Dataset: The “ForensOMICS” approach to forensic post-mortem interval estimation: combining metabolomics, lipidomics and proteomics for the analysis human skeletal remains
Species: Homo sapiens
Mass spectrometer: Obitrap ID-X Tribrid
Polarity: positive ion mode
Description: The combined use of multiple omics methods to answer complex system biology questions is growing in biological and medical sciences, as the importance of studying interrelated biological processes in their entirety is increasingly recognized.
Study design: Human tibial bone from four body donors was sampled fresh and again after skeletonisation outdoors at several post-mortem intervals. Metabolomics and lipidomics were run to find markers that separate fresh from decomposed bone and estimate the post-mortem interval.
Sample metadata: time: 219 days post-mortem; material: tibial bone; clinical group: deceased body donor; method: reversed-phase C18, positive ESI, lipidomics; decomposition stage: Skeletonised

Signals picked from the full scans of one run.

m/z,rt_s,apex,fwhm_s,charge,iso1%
678.6750,659,6.0e5,5,1,47
916.7943,659,5.8e5,15,-,-
945.8291,659,3.8e5,12,-,-
738.6607,659,3.5e5,7,1,42
766.6900,659,2.8e5,7,-,-
891.7406,659,2.6e5,6,-,-
700.6572,659,1.6e5,4,-,-
895.7351,660,2.0e5,16,-,-
944.8255,661,4.9e5,14,-,-
864.7628,661,3.3e5,10,-,-
765.6791,661,1.7e5,10,-,-
780.7431,662,4.4e5,4,1,63
892.7434,662,2.2e5,8,-,-
696.5732,662,1.7e5,5,1,60
651.4551,663,2.8e5,4,-,-
1018.8538,663,2.6e5,7,1,90
469.8626,663,2.0e5,3,-,-
612.7603,663,1.9e5,18,-,-
884.7079,663,1.8e5,4,-,-
764.6758,664,3.2e5,12,-,-
922.6661,664,2.8e5,23,-,-
792.7053,664,2.8e5,10,-,-
827.7013,664,2.5e5,8,1,71
651.5338,664,2.2e5,4,-,-
506.3925,664,2.2e5,45,-,-
818.7208,664,2.1e5,16,-,-
820.7181,664,2.1e5,7,-,-
883.7065,664,2.0e5,5,-,-
735.5898,664,1.8e5,5,-,-
806.7591,664,1.7e5,4,-,-
815.6902,664,5.1e5,5,-,-
590.5655,664,3.1e5,5,-,-
878.7592,664,2.7e5,5,1,68
651.7895,664,1.6e5,22,-,-
384.2960,664,1.6e5,32,-,-
487.3604,666,2.3e5,9,-,-
734.5859,666,3.5e5,4,-,-
816.7005,666,2.9e5,10,1,42
706.7063,666,2.6e5,9,-,-
646.9696,666,2.4e5,13,-,-
